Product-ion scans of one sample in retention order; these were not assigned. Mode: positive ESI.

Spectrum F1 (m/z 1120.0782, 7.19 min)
Intense at m/z 120.0801 136.0738 244.0905 470.2253.
Moderate at m/z 104.0541 129.1017 133.0587 159.0881 173.0557 175.0872 184.0654 186.0788 204.0890 226.0830 227.1014 235.1044 242.1444 246.1028 250.1118 297.1270 353.1823 357.1434 442.2320 553.9138 571.2726 692.3387 806.4428 941.4754.

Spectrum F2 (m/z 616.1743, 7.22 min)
Intense at m/z 616.1703.
Moderate at m/z 498.1451 557.1588 558.1596 559.1653 614.1653.
Faint at m/z 120.0867 143.0915 193.9958 213.0913 233.1620 255.1774 288.1016 304.1908 330.1156 366.1875 380.3950 388.3783 412.0091 447.7273 450.3209 465.3099 471.5340 501.1745 505.0224 513.3846 541.2882 555.1533.

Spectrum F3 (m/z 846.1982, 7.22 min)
Intense at m/z 110.0704 120.0801 129.1009 136.0740.
Moderate at m/z 130.0626 132.0796 133.0581 155.0783 157.0582 159.0916 187.1023 199.1756 203.0935 209.0549 226.1440 240.0998 240.1318 243.1344 301.1258 310.1449 319.1682 325.1857 525.2382 529.2586 597.2891 643.3587 747.4059 773.4490.

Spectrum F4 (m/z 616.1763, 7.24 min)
Intense at m/z 616.1734.
Moderate at m/z 540.0040 557.1630 558.1702 614.1780.
Faint at m/z 280.1082 282.7658 309.1503 314.2239 344.3724 355.2262 365.7306 403.8773 434.3529 436.1341 438.9608 455.9725 456.8399 469.0480 470.1353 475.9905 489.9655 499.1328 555.1593 562.2968 568.8154 600.6608 601.1487.

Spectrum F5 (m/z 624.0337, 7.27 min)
Intense at m/z 622.0290.
Moderate at m/z 540.0064.
Faint at m/z 413.9754 455.9873 475.9909 477.9879 558.0126.

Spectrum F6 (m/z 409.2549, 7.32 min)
Intense at m/z 409.2548.
Faint at m/z 143.8831 158.9848 175.0900 197.0068 203.9187 224.9664 247.9743 248.9782 267.9847 268.8259 270.1295 275.9271 277.9507 286.0586 286.3515 291.0621 295.1406 309.1434 318.9296 322.2335 323.0499 326.0388 341.2373 359.2477 364.2708 371.1631 378.2633.

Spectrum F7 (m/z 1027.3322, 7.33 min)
Intense at m/z 120.0791 129.1020 136.0760 159.0894 171.1098 244.0901 318.1813 522.1292 737.3891 850.4614.
Moderate at m/z 91.0486 101.0686 138.0537 198.1261 201.1243 204.0869 213.0837 235.0191 235.1430 280.0470 287.1772 298.1398 313.1827 330.1856 525.2676 574.3054 873.4363 963.5474.

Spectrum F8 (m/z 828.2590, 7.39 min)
Intense at m/z 120.0804 129.1011 136.0749 737.3777.
Moderate at m/z 110.0687 143.1153 157.1325 159.0896 171.0743 171.1119 183.1443 215.1366 225.1227 226.1216 241.0740 244.0925 260.1950 284.1947 300.1638 314.1160 315.1284 318.1829 326.1731 339.1974 443.1818 491.2263 735.3295 738.3813.

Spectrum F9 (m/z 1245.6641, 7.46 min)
Intense at m/z 136.0736 286.1190 314.1203 326.1695 454.2277 574.3133 737.3779 741.3324 850.4614 963.5456 1034.5830.
Moderate at m/z 120.0795 147.1132 173.0743 183.1477 184.1509 211.1444 244.0899 315.1266 331.2303 426.2750 427.1999 525.2677 542.2217 738.3783 851.4724 964.5432 1035.5713.

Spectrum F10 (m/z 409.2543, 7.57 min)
Intense at m/z 409.2547.
Moderate at m/z 152.0505 197.1296 212.8531 267.9780 269.1399 341.2310 344.9193 360.2440 407.2375.
Faint at m/z 112.9908 151.0680 167.0778 177.9138 183.0768 194.9595 199.1607 200.9313 214.9576 225.0558 232.8977 234.9066 255.0981 256.9515 280.1581 287.1096 324.2242 336.1528.

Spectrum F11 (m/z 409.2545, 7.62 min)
Intense at m/z 409.2553.
Moderate at m/z 99.9701 112.9888 142.9916 150.9605 151.0412 166.9107 203.9784 204.9773 239.8804 257.1463 271.1182 285.8836 293.1779 294.9150 297.0104 301.3340 303.1366 307.2218 312.8779 314.0019 316.9486 322.8590 334.9645 341.2297 359.2311 407.2345.
Faint at m/z 237.8994.

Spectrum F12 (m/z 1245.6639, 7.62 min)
Intense at m/z 120.0802 136.0734 314.1147 326.1700 737.3792 850.4609 963.5483 1034.5814.
Moderate at m/z 129.1016 183.1488 185.1248 200.1018 244.0901 284.1947 315.1295 366.1365 428.2188 454.2289 525.2642 574.3146 670.2911 704.3493 738.3763 741.3153 851.4514 964.5494 1035.5795 1147.6622.

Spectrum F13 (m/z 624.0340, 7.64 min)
Intense at m/z 622.0289.
Moderate at m/z 540.0069.
Faint at m/z 393.9704 455.9902 475.9937 477.9873 558.0129 624.0313.

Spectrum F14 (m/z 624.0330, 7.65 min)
Intense at m/z 622.0281.
Moderate at m/z 540.0045.
Faint at m/z 475.9953 477.9894 558.0140.

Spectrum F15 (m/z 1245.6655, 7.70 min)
Intense at m/z 120.0794 183.1493 314.1194 315.1256 326.1712 331.2360 454.2298 574.3184 737.3837 850.4691 963.5524 1034.5863 1035.5823.
Moderate at m/z 136.0742 147.1127 171.1092 217.0605 242.1499 284.1955 313.1810 327.1736 399.2178 427.2002 429.1844 436.2207 741.3260 851.4721 964.5549.

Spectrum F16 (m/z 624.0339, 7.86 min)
Intense at m/z 622.0294.
Moderate at m/z 540.0067.
Faint at m/z 393.9696 475.9950 477.9894 558.0149 624.0319.

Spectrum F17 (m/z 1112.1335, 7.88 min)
Intense at m/z 120.0817 326.1760.
Moderate at m/z 97.0722 129.1001 138.0545 168.0657 171.1123 183.1431 201.1219 244.0898 261.1609 266.1535 271.1098 284.1971 296.1537 329.1838 412.7209 539.3505 543.2253 591.2689 654.8112 721.3913 737.3768 738.3537 850.4334 852.4792 1051.6187 1068.2090.

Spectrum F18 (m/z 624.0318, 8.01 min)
Intense at m/z 622.0286.
Moderate at m/z 540.0052.
Faint at m/z 393.9699 413.9783 475.9944 477.9853 558.0159 624.0319.

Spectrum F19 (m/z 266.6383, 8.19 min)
Intense at m/z 104.1061 118.9185 125.0001 136.9295 162.9451 184.0732.
Moderate at m/z 105.1089 112.9897 130.9989 137.0021 154.9398 166.0611 172.9498 180.9577 185.0783 192.9573 196.9482 198.9683 210.9670 226.0213 240.0969 241.1059.
Faint at m/z 161.9370 181.9612 184.1337 199.9707 248.9030 254.9856.

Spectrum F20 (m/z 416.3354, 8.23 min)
Intense at m/z 416.3331.
Moderate at m/z 104.1075 105.0697 144.1013 145.0497 162.0105 162.1169 163.1143 166.9751 184.0722 209.9625 219.2065 227.0519 237.0746 240.1026 256.9295 260.0974 264.0668 266.9043 271.0725 293.0417 295.9688 302.9844 311.9421 331.2234 331.8939 339.2554 398.2818.

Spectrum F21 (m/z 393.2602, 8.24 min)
Intense at m/z 393.2573.
Moderate at m/z 104.1042 120.9805 138.0305 149.0231 150.0060 154.9381 160.9230 160.9735 181.0549 183.9614 184.0701 194.0708 194.9702 198.9391 205.0658 210.9623 237.0654 257.0954 288.9846 291.9573 298.1401 304.7016 305.0105 310.0085 318.9908 323.2383 323.9293.

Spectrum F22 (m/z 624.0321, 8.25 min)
Intense at m/z 622.0289.
Moderate at m/z 540.0054.
Faint at m/z 413.9731 475.9905 477.9886 558.0171.

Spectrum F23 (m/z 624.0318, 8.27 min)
Intense at m/z 622.0292.
Moderate at m/z 540.0045.
Faint at m/z 393.9697 475.9944 477.9880 558.0200 624.0350.

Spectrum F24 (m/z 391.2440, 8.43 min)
Intense at m/z 391.2452.
Moderate at m/z 103.0057 119.9517 160.9558 184.0733 186.9562 188.9179 192.9538 226.9469 235.9848 244.9250 252.0527 255.8905 256.0751 269.9398 280.1050 289.9831 290.9807 305.0008 308.9861 311.9457 315.9305 319.1862 322.2300 325.1051 331.2306 349.1597 389.2282.

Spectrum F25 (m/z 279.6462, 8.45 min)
Intense at m/z 104.1056 136.9297 162.9469 184.0727.
Moderate at m/z 112.9894 118.9192 124.9967 135.9226 146.9455 154.9435 165.0274 166.0622 172.9479 180.9569 192.9576 198.9660 210.9680 224.1034 240.0253.
Faint at m/z 105.1098 132.0317 163.9515 175.0243 181.0280 196.9483 228.9815 240.0967 254.9967.

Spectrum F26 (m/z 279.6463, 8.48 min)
Intense at m/z 136.9306 162.9461 184.0717.
Moderate at m/z 102.9242 104.1052 111.9483 112.9901 118.9201 124.9987 131.0011 135.9225 146.9552 154.9401 166.0599 178.9428 180.9581 192.9562 195.9496 198.9687 199.0037 210.9693 228.9801 240.0281 240.1008 255.0000 263.1459 271.0988.
Faint at m/z 185.0812.

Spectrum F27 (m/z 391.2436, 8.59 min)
Intense at m/z 391.2429.
Moderate at m/z 271.9351.
Faint at m/z 103.9857 136.9286 146.9890 167.1192 173.9884 189.9425 192.8943 196.0221 212.9492 240.0954 245.0466 248.0147 249.0318 252.9574 261.9077 290.1192 298.1848 306.9500 308.9843 309.1472 321.8516 353.9713 368.1596 368.8970 376.9448 381.3238.

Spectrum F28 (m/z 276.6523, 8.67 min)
Intense at m/z 112.9893 184.0733.
Moderate at m/z 104.1079 118.9217 124.9980 131.0000 135.9310 136.9309 139.0301 150.0389 152.0336 154.9397 162.9474 163.0142 172.9496 180.9569 183.9135 184.0018 192.9589 194.9339 198.9694 208.0033 210.9633 213.9479 224.0809 226.9381 237.9901 247.1291.

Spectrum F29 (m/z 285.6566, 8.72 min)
Intense at m/z 136.9305 162.9473 180.9554 184.0721 192.9565.
Moderate at m/z 104.1066 112.9896 118.9194 124.9989 135.9196 154.9397 163.0154 166.0661 172.9515 180.9817 181.9666 198.9693 210.9667 222.0132 228.9763.
Faint at m/z 98.9797 121.0182 131.0027 168.0312 186.8720 213.9612 240.0249 240.0970.

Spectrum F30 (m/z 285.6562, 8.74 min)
Intense at m/z 112.9898 136.9307 162.9455 180.9579 184.0723 192.9551.
Moderate at m/z 104.1069 118.9203 124.9991 130.9996 135.9234 154.9414 172.9544 198.9660 210.9664 228.9784 236.9819 240.0325 240.0989 258.0441.
Faint at m/z 106.1133 117.0679 154.1464 163.0114 246.0446 247.1152 259.1418 263.0362.

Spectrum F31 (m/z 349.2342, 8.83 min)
Intense at m/z 349.2325.
Moderate at m/z 105.0702 139.0049 142.9756 143.0844 237.8595 253.7459 270.1295 274.8933 276.9496 284.9757 318.8840 347.2186.
Faint at m/z 153.0043 168.0414 169.0983 180.0172 212.9691 221.1122 231.0639 240.0889 249.8520 277.2544 283.9620 295.1961 298.9755 322.0084 329.1041.

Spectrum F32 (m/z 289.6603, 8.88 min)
Intense at m/z 136.9300 162.9457 180.9578 184.0726.
Moderate at m/z 104.1058 112.9891 118.9204 124.9998 130.0269 139.0338 154.9427 166.0649 170.9942 172.9536 181.0249 181.9290 185.0825 185.9521 192.9548 196.9337 198.9650 210.9653 213.9380 229.0868 256.0046 258.0176 268.9940 271.9908.

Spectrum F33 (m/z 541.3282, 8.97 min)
Intense at m/z 104.1065 485.2603.
Moderate at m/z 146.9806 339.2868 486.2628.
Faint at m/z 124.9973 161.9724 162.9465 184.0717 185.0724 192.9532 203.0159 246.0487 264.0546 284.0572 314.1429 361.2706 367.1328 380.1545 388.9552 415.8073 441.2365 442.2476 457.2029 458.1958 478.3402 522.3402 541.3267.

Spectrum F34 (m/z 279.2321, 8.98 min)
Intense at m/z 136.9317 162.9471 184.0724.
Moderate at m/z 104.1078 112.9895 118.9178 124.9982 147.1161 154.9409 163.0152 180.9561 190.9614 192.9574 210.9659.
Faint at m/z 73.0494 93.0709 110.1112 135.9213 143.8999 164.9760 166.0639 172.9527 175.9549 193.9642 240.0956 258.0467 268.1346 274.0098.

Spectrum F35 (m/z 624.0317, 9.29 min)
Intense at m/z 622.0287.
Moderate at m/z 540.0049.
Faint at m/z 393.9688 455.9871 477.9877 558.0184.

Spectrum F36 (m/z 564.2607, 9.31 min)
Intense at m/z 459.2175 477.2294 495.2356.
Moderate at m/z 106.0477 124.9967 136.9257 154.9392 155.0099 173.1258 184.0746 192.9609 210.9672 228.9819 283.1612 319.2184 429.1482 439.2175 455.5269 459.7144 460.2210 468.2225 468.7341 478.2313 496.2440 532.8898 533.6666 534.2444 535.2612.

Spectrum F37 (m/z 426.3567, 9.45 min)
Intense at m/z 426.3610.
Moderate at m/z 95.0824 112.9953 123.1089 125.1311 151.0218 154.9432 184.0726 205.0973 210.1906 210.9675 233.0500 244.9751 247.2512 262.8943 302.1295 311.2183 313.2854 324.0800 324.3228 333.1724 333.2552 336.8215 361.2123 366.0321 367.2883 379.2243 405.7481.

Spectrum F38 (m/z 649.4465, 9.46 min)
Intense at m/z 649.4458.
Moderate at m/z 184.0729.
Faint at m/z 98.1025 104.1076 124.9976 226.1204 238.0103 245.9543 270.0252 298.9141 324.2413 332.9102 350.1697 365.1227 365.2216 407.2971 418.0023 438.0195 477.2330 491.5052 501.9778 504.0486 519.7500 534.7480 548.7092 592.2485 611.1850 612.4994.

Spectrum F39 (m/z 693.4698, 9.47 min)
Intense at m/z 693.4736.
Moderate at m/z 104.1029 184.0707 191.0827 278.9707 289.9736 307.1839 312.1536 338.1414 343.2328 354.2524 358.1136 367.4456 457.2833 477.0308 488.6810 507.6881 515.7513 527.2086 556.4706 566.2219 588.6456 592.3502 606.2698 611.5639 630.1547 674.1626 686.3765.

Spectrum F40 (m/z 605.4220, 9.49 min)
Intense at m/z 605.4216.
Moderate at m/z 184.0715 477.2243.
Faint at m/z 104.1064 162.9433 179.9907 192.9552 275.1247 281.0988 316.0511 326.0858 327.9357 339.2915 402.6910 410.0287 419.3501 422.4492 444.8438 461.2455 469.5705 485.1632 487.4190 488.2718 495.2365 506.3000 534.2513 535.2496 562.3232.

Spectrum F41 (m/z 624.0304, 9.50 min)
Intense at m/z 622.0286.
Moderate at m/z 540.0047.
Faint at m/z 184.0730 393.9686 455.9867 475.9933 477.9877 558.0150 624.0319.

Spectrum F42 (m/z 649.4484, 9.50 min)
Intense at m/z 184.0719 649.4475.
Moderate at m/z 143.0013 252.2552 341.3110 372.7642 389.7529 486.5494 529.7339 561.1658 582.1208.
Faint at m/z 105.1152 185.0792 187.1424 281.1956 309.7215 324.6606 362.9354 367.6864 391.8421 444.5459 489.1870 506.2716 512.4975 553.5401 555.2505 580.6045 619.6472.

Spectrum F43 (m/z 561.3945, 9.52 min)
Intense at m/z 561.3960.
Moderate at m/z 184.0725.
Faint at m/z 142.0865 151.0732 179.0521 234.0446 287.2632 288.9442 290.1736 325.0624 329.0287 373.4600 391.2641 399.1285 401.1588 413.6759 413.7892 416.9653 427.0636 439.3328 447.1050 459.7152 461.0318 464.2166 473.5336 475.2072 495.2317 511.2548.

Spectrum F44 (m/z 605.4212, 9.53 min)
Intense at m/z 605.4271.
Moderate at m/z 184.0726 477.2295.
Faint at m/z 104.1002 185.0943 186.9401 215.0996 226.9531 278.9607 308.0600 333.2551 341.2473 348.8936 401.7846 404.9466 413.4209 417.1400 419.9087 450.9090 500.6898 504.8176 515.2451 534.2479 552.2485 554.9129 569.2139 598.1087 603.2010.

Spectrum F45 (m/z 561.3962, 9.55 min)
Intense at m/z 561.3991.
Moderate at m/z 184.0725 390.2784 421.1943 422.0361 449.8193 459.2194 477.2381 558.3196.
Faint at m/z 109.0632 124.9975 136.9781 173.0829 179.0541 192.9552 219.0449 305.2927 313.9969 379.0538 399.2438 424.7635 430.8889 444.9194 449.0345 449.6761 468.2087 490.1647 501.2912.

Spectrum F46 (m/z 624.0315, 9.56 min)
Intense at m/z 622.0288.
Moderate at m/z 540.0048.
Faint at m/z 184.0737 393.9733 415.9717 475.9945 477.9871 558.0182 624.0310.

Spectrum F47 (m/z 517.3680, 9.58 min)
Intense at m/z 517.3714.
Moderate at m/z 184.0712.
Faint at m/z 152.0655 164.9573 206.9082 209.0120 257.0572 282.8365 295.8524 300.3366 318.9731 320.3252 321.8409 324.0404 337.2598 361.4088 364.9513 384.3260 388.9398 397.9086 402.3195 408.1648 433.2467 446.8398 456.9681 482.0905 482.2085 499.7593.

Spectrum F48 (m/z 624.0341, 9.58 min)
Intense at m/z 622.0286.
Moderate at m/z 540.0046.
Faint at m/z 184.0729 393.9718 475.9966 477.9904 558.0142.

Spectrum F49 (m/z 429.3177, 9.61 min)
Intense at m/z 429.3164.
Moderate at m/z 368.2896.
Faint at m/z 117.0679 119.0857 136.9245 155.0249 174.9401 175.9709 191.0441 192.9693 198.9083 220.9104 248.0028 265.9753 267.1353 272.8811 288.8799 296.0648 297.2097 314.0057 318.0177 320.2078 322.8987 325.0552 335.1506 342.2158 348.9270 359.2480.

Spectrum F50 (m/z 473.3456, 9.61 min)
Intense at m/z 473.3442.
Moderate at m/z 184.0680.
Faint at m/z 145.0170 152.0680 164.9752 177.0285 180.9613 185.0915 258.8440 260.9102 270.7778 275.9637 290.0952 300.1436 319.0940 320.1508 322.0230 330.0547 347.0076 354.1848 357.0521 380.8965 384.7086 444.0843 445.1628 452.0125 454.7671 471.1877.

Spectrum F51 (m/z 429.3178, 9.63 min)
Intense at m/z 429.3151.
Faint at m/z 120.0803 122.0842 131.0070 134.9985 154.9373 161.9397 184.0763 197.9636 207.9431 208.0091 225.0741 253.8921 270.1822 278.9108 290.9063 293.0794 294.8743 296.8584 300.1299 308.8745 311.1241 338.4196 339.0349 356.0826 365.9521 374.8266 389.1717.

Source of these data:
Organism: Mus musculus
MS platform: maXis
Preparation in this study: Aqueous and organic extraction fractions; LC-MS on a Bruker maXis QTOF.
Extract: aqueous
Dataset: Mouse dataset
Repository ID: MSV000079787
